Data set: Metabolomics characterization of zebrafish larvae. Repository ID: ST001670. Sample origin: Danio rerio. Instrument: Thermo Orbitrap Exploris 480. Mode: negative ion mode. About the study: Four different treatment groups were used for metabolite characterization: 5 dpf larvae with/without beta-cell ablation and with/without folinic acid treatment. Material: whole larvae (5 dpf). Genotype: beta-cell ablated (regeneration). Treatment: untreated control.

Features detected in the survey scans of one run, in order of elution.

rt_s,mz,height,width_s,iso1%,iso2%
457,102.056,2.9e5,3,-,-
457,281.031,8.4e4,5,-,-
457,226.128,8.1e4,5,-,-
457,300.992,6.9e4,7,-,-
457,278.983,6.6e4,7,-,-
458,111.009,4.6e5,5,-,-
458,196.037,3.7e5,20,-,-
458,216.028,3.6e5,5,-,-
458,442.017,3.6e5,5,15,-
458,537.002,2.1e5,6,-,-
458,271.473,1.5e5,5,31,-
458,301.484,1.5e5,7,-,-
458,102.020,1.4e5,39,-,-
458,457.036,1.1e5,5,-,-
458,320.461,8.7e4,5,-,-
458,216.036,7.1e4,5,-,-
458,308.992,6.2e4,3,-,-
458,381.042,5.5e4,4,-,-
459,302.101,6.2e5,5,12,-
459,102.056,6.0e5,3,5,-
459,123.061,3.7e5,6,-,-
459,331.128,3.3e5,4,-,-
459,77.029,2.7e5,5,-,-
459,375.153,2.3e5,4,16,-
459,397.115,1.3e5,5,-,-
459,170.013,8.4e4,5,-,-
459,452.049,5.7e4,4,-,-
459,85.004,5.9e5,9,-,-
459,439.097,4.7e5,4,19,13
459,894.346,3.8e5,5,140,-
459,180.095,3.4e5,4,-,-
459,189.088,2.3e5,5,-,-
459,181.107,2.2e5,4,-,-
459,893.844,2.1e5,4,-,-
459,280.088,1.2e5,4,-,-
459,452.121,1.1e5,5,-,-
459,294.077,1.0e5,4,-,-
459,232.014,6.1e4,6,-,-
459,895.850,5.7e4,5,-,-
460,88.988,4.3e5,5,-,-
460,193.024,2.5e5,14,-,-
460,365.134,2.0e5,4,-,-
460,173.009,1.9e5,19,-,-
460,175.072,1.2e5,5,-,-
460,191.008,1.2e5,17,-,-
460,106.041,9.2e4,7,-,-
460,389.168,6.9e4,5,-,-
460,195.033,6.0e4,14,-,-
460,91.030,5.5e4,3,-,-
461,402.165,4.0e5,3,19,-
461,518.143,3.6e5,5,7,10
461,164.039,3.2e5,7,-,-
461,517.140,7.9e4,5,-,-
461,505.118,7.5e4,5,-,-
461,191.011,7.1e4,10,-,-
461,257.091,6.7e4,4,-,-
461,286.081,2.2e5,5,12,-
461,202.090,6.4e4,17,-,-
462,128.035,6.0e5,4,6,-
463,291.131,5.9e5,5,11,-
463,438.105,3.6e5,5,-,-
463,313.113,2.2e5,5,-,-
463,134.062,1.5e5,6,-,-
463,408.206,1.1e5,5,-,-
463,329.087,1.1e5,5,-,-
463,336.510,1.1e5,5,23,-
463,341.109,1.1e5,5,-,-
463,125.036,9.4e4,7,-,-
463,301.117,7.4e4,5,-,-
463,373.210,7.1e4,4,-,-
463,335.139,6.5e4,4,-,-
463,101.072,5.7e4,6,-,-
463,332.104,5.5e4,5,-,-
464,109.041,3.4e5,7,-,-
464,151.069,2.3e5,7,-,-
464,146.059,2.1e5,6,-,-
464,312.026,1.7e5,5,-,-
464,265.021,1.6e5,8,-,-
464,323.078,1.0e5,5,-,-
464,403.195,9.4e4,4,-,-
464,280.995,8.8e4,8,-,-
464,298.142,7.9e4,4,-,-
464,303.051,7.5e4,5,-,-
464,213.049,6.5e4,10,-,-
464,229.060,6.2e4,7,-,-
464,128.035,5.2e5,3,7,-
464,250.050,1.5e5,7,-,-
464,182.059,7.4e4,9,-,-
464,220.062,7.0e4,5,-,-
464,378.013,6.3e4,6,-,-
465,255.140,1.1e5,4,-,-
465,98.025,9.8e4,7,-,-
465,211.109,7.9e4,4,-,-
465,272.086,7.8e4,5,-,-
465,383.115,5.8e4,6,-,-
467,174.088,5.6e5,5,-,-
467,287.101,2.7e5,5,12,-
467,202.012,2.2e5,6,-,-
467,265.056,2.2e5,7,-,-
467,678.279,1.3e5,5,-,-
467,275.094,1.1e5,5,-,-
467,272.065,1.0e5,5,-,-
467,131.083,1.0e5,5,-,-
467,108.042,1.0e5,5,-,-
467,647.264,9.8e4,7,-,-
467,161.057,9.4e4,5,-,-
467,838.349,9.2e4,5,-,-
467,132.050,8.0e4,6,-,-
467,314.113,7.7e4,6,-,-
467,258.039,5.4e4,5,-,-
468,276.098,6.1e5,6,-,-
468,85.004,5.5e5,3,-,-
468,648.268,4.2e5,5,8,-
468,647.766,2.2e5,7,-,-
468,137.054,2.1e5,7,-,-
468,229.023,2.1e5,7,-,-
468,374.075,1.4e5,5,-,-
468,114.020,6.9e4,10,-,-
468,697.256,6.3e4,7,-,-
468,157.087,6.2e4,51,-,-
469,342.120,2.1e5,5,16,-
469,222.062,1.7e5,5,-,-
469,101.024,1.6e5,27,-,-
469,113.036,8.6e4,9,-,-
469,677.777,7.7e4,6,-,-
469,240.120,6.3e4,5,-,-
470,762.315,3.7e5,6,8,-
470,239.077,2.0e5,4,9,-
470,384.099,1.3e5,6,14,-
470,196.895,1.0e5,10,-,-
470,188.068,9.1e4,4,-,-
470,722.798,8.6e4,6,-,-
470,365.051,8.5e4,29,-,-
470,780.290,7.1e4,6,-,-
470,85.004,4.5e5,3,-,-
470,730.800,2.7e5,6,-,-
470,781.293,2.6e5,6,-,-
470,754.806,1.4e5,6,122,-
470,760.810,7.3e4,6,149,-
471,140.986,1.6e5,47,-,-
471,202.091,6.4e4,13,-,-
472,731.301,5.3e5,6,-,-
472,761.814,2.6e5,6,17,-
472,729.796,7.8e4,6,-,-
472,81.368,5.4e4,4,-,-
472,780.791,1.7e5,6,17,-
472,730.298,1.4e5,6,-,-
472,723.299,1.0e5,6,-,-
472,754.306,9.7e4,7,-,-
472,753.807,5.6e4,8,-,-
473,120.032,2.3e5,9,-,-
474,85.004,4.5e5,5,-,-
475,846.351,6.3e5,6,8,-
475,401.130,5.5e5,6,17,-
475,814.334,4.7e5,5,153,-
475,439.086,4.2e5,6,13,-
475,341.109,3.7e5,6,15,-
475,845.850,3.6e5,6,23,-
475,864.828,3.3e5,5,131,-
475,387.115,2.8e5,4,9,-
475,161.046,2.5e5,7,-,-
475,384.115,2.5e5,6,10,-
475,838.842,2.2e5,6,142,-
475,845.348,2.1e5,6,-,-
475,179.038,1.4e5,69,-,-
475,90.706,1.2e5,6,-,-
475,94.981,1.2e5,68,-,-
475,863.824,1.1e5,6,156,-
475,844.846,1.0e5,5,-,-
475,90.650,8.4e4,5,-,-
475,377.086,7.4e4,5,-,-
475,888.965,7.2e4,5,-,-
475,812.829,6.8e4,6,-,-
475,806.833,6.7e4,6,-,-
475,176.949,6.6e4,9,-,-
475,813.832,2.4e5,6,-,-
475,807.336,1.3e5,6,-,-
475,813.331,1.3e5,5,-,-
475,158.939,8.0e4,18,-,-
475,174.954,7.9e4,9,-,-
475,837.341,6.6e4,6,126,-
477,761.757,1.8e5,5,71,-
477,357.178,1.6e5,6,13,-
477,888.296,1.0e5,5,121,-
477,711.233,7.3e4,5,55,-
477,451.126,1.2e5,8,-,-
477,302.147,7.4e4,5,-,-
477,229.094,5.9e4,11,-,-
478,353.149,1.6e5,8,-,-
478,318.169,6.5e4,6,-,-
478,399.155,5.5e4,10,-,-
479,179.056,5.3e5,6,9,-
479,239.077,5.0e5,5,11,-
479,222.062,4.3e5,5,8,-
479,225.061,1.7e5,4,-,-
479,112.986,1.7e5,31,-,-
479,413.170,1.2e5,8,-,-
479,277.033,5.8e4,6,-,-
479,274.141,3.9e5,6,11,-
479,898.872,3.2e5,6,169,-
479,120.032,2.1e5,12,-,-
479,898.370,1.7e5,6,-,-
479,288.169,1.5e5,6,-,-
481,119.035,2.4e5,6,-,-
481,87.009,7.3e4,4,-,-
482,260.125,6.1e5,6,10,-
482,288.132,2.1e5,5,-,-
483,252.039,1.3e5,18,-,-
483,96.976,5.7e4,8,-,-
485,286.189,7.6e4,10,-,-
485,270.003,7.0e4,46,-,-
485,485.161,8.1e4,9,-,-
485,252.988,6.1e4,45,-,-
485,216.928,5.6e4,31,-,-
486,78.959,2.5e5,4,-,-
486,88.004,1.4e5,4,-,-
486,202.091,6.2e4,13,-,-
487,266.088,7.7e4,6,20,-
487,85.004,3.9e5,2,-,-
487,258.182,1.5e5,15,15,-
488,239.115,5.6e4,6,-,-
489,222.135,1.4e5,10,8,-
489,78.959,2.2e5,8,-,-
489,208.119,5.5e4,10,-,-
490,88.004,1.1e5,3,-,-
490,87.009,8.9e4,37,-,-
492,119.035,2.8e5,12,-,-
492,244.093,3.1e5,7,-,-
492,124.002,2.4e5,18,-,-
492,83.025,1.7e5,7,-,-
492,267.079,9.0e4,8,-,-
492,343.074,7.5e4,8,-,-
492,235.076,6.8e4,6,-,-
493,243.042,1.6e5,9,-,-
493,247.093,6.7e4,8,-,-
493,243.090,6.1e4,6,-,-
494,85.004,4.7e5,8,-,-
494,127.001,2.5e5,13,-,-
494,121.030,2.4e5,11,-,-
494,319.037,1.1e5,8,-,-
494,196.099,7.3e4,6,-,-
494,197.102,3.9e5,6,-,-
494,220.088,1.8e5,7,-,-
494,89.024,1.4e5,24,-,-
494,296.083,1.2e5,7,-,-
495,88.004,1.2e5,9,-,-
495,109.041,8.1e4,8,-,-
496,97.041,5.4e4,35,-,-
496,85.004,4.6e5,6,-,-
496,101.024,1.4e5,16,-,-
496,272.173,6.1e4,6,-,-
497,112.986,2.0e5,24,-,-
498,195.051,3.9e5,47,-,-
499,106.041,1.3e5,18,-,-
499,98.025,8.5e4,18,-,-
500,260.136,6.0e4,6,-,-
501,119.035,2.5e5,7,-,-
501,120.032,2.4e5,12,-,-
501,78.959,1.6e5,13,-,-
501,116.929,1.5e5,38,-,-
501,689.295,6.2e4,6,-,-
502,194.906,4.1e5,27,-,-
502,195.906,6.8e4,48,-,-
504,120.032,1.7e5,3,-,-
505,124.002,2.7e5,9,-,-
505,88.004,9.9e4,22,-,-
506,120.032,2.0e5,4,-,-
507,178.973,1.3e5,57,-,-
507,196.994,8.0e4,44,-,-
507,244.167,5.8e4,6,-,-
507,172.958,2.9e5,63,-,-
507,236.953,6.7e4,22,-,-
507,232.979,6.2e4,48,-,-
509,75.009,1.6e5,29,-,-
509,112.986,1.5e5,4,-,-
509,98.025,1.1e5,4,-,-
509,93.009,2.0e5,14,-,-
510,120.032,1.8e5,6,-,-
510,274.152,7.6e4,6,-,-
511,78.959,1.0e5,3,-,-
513,89.024,1.2e5,9,-,-
514,98.025,1.1e5,7,-,-
516,78.959,1.1e5,12,-,-
517,120.032,1.8e5,10,-,-
517,679.788,6.6e4,4,106,-
518,246.146,7.1e4,6,-,-
518,180.088,1.1e5,8,7,-
519,83.025,1.4e5,7,-,-
520,764.326,1.1e5,6,-,-
520,98.025,1.1e5,2,-,-
520,763.825,7.3e4,7,-,-
521,101.024,1.0e5,12,-,-
521,126.965,3.5e5,32,-,-
522,127.001,3.4e5,32,-,-
522,112.986,1.9e5,18,-,-
525,99.006,6.2e4,40,-,-
526,119.035,2.6e5,14,-,-
526,93.021,9.8e4,15,-,-
526,88.004,9.4e4,10,-,-
526,78.959,8.5e4,17,-,-
526,85.004,4.4e5,4,-,-
526,83.025,2.0e5,12,-,-
526,98.025,1.8e5,5,-,-
526,84.009,5.8e4,4,-,-
529,124.002,1.9e5,3,-,-
532,85.004,4.3e5,6,-,-
532,112.986,1.6e5,10,-,-
532,117.019,5.6e4,13,-,-
534,272.883,6.0e4,12,-,-
535,116.929,1.5e5,33,-,-
535,83.025,1.7e5,5,-,-
536,75.009,2.3e5,11,-,-
537,202.091,6.9e4,53,-,-
540,124.002,2.3e5,8,-,-
540,83.025,1.6e5,4,-,-
541,127.001,3.0e5,13,-,-
542,124.002,1.5e5,4,-,-
543,194.947,1.8e5,6,-,-
543,187.001,9.1e4,4,-,-
543,202.066,7.4e4,79,-,-
543,224.978,5.4e4,4,-,-
544,156.981,1.2e5,3,-,-
544,292.924,5.9e4,5,-,-
544,252.039,5.7e4,5,-,-
544,238.994,1.6e5,6,-,-
544,294.903,6.5e4,6,-,-
545,408.911,4.2e5,5,12,-
545,336.971,3.9e5,5,-,-
545,310.934,3.7e5,4,-,-
545,506.889,2.5e5,3,-,-
545,330.880,1.1e5,5,-,-
545,428.857,8.7e4,10,-,-
545,588.834,8.2e4,3,-,-
545,518.909,6.0e4,3,-,-
546,126.965,4.3e5,28,-,-
546,75.009,4.3e5,6,-,-
546,98.025,2.8e5,5,-,-
546,92.012,1.5e5,9,-,-
546,72.993,9.4e4,4,-,-
546,84.009,7.3e4,7,-,-
546,113.036,5.9e4,3,-,-
546,89.996,5.5e4,4,-,-
547,129.955,2.7e5,5,-,-
547,93.009,2.1e5,4,-,-
547,101.024,1.2e5,29,-,-
547,130.958,8.6e4,7,-,-
548,172.986,6.0e4,10,-,-
549,147.019,1.3e5,9,-,-
549,738.668,5.5e4,5,-,-
550,422.891,6.2e5,5,-,-
550,408.911,5.2e5,5,-,-
550,454.918,5.2e5,4,-,-
550,520.867,4.8e5,4,16,32
550,629.861,4.6e5,4,-,-
550,356.941,4.0e5,4,-,-
550,844.829,3.6e5,5,-,-
550,552.896,3.5e5,4,22,-
550,650.874,3.4e5,4,-,-
550,201.017,3.2e5,5,-,-
550,686.811,3.1e5,4,-,-
550,419.891,2.7e5,4,-,-
550,532.925,2.7e5,4,-,-
550,339.924,2.6e5,4,-,-
550,748.850,2.5e5,4,-,-
550,727.838,2.3e5,4,-,-
550,784.788,2.2e5,4,-,-
550,424.889,2.1e5,5,-,-
550,630.901,2.1e5,5,-,-
550,688.810,2.0e5,5,-,-
550,631.859,1.8e5,5,-,-
550,410.909,1.8e5,4,-,-
550,716.822,1.7e5,4,21,60
550,538.880,1.6e5,4,-,-
550,588.834,1.6e5,3,-,-
550,786.787,1.5e5,5,-,-
550,615.845,1.4e5,4,-,-
550,508.887,1.4e5,7,-,-
550,636.857,1.3e5,6,-,-
550,882.765,1.2e5,5,-,-
550,492.873,1.2e5,4,-,-
550,729.836,1.1e5,4,-,-
550,71.876,1.1e5,3,-,-
550,814.799,1.1e5,4,-,-
550,423.886,1.0e5,4,-,-
550,241.948,1.0e5,5,-,-
550,145.969,7.7e4,6,-,-
550,713.822,7.7e4,5,-,-
550,870.749,7.4e4,4,-,-
550,811.800,7.4e4,5,-,-
550,390.901,7.3e4,10,-,-
550,341.921,6.3e4,5,-,-
550,125.960,5.6e5,6,-,-
550,310.934,4.7e5,5,-,-
550,237.953,4.0e5,5,-,-
550,119.035,3.8e5,7,-,-
550,321.914,3.5e5,4,-,-
550,618.845,2.8e5,5,29,56
550,122.960,2.4e5,5,-,-
550,326.912,1.8e5,5,-,-
550,226.937,1.5e5,7,-,-
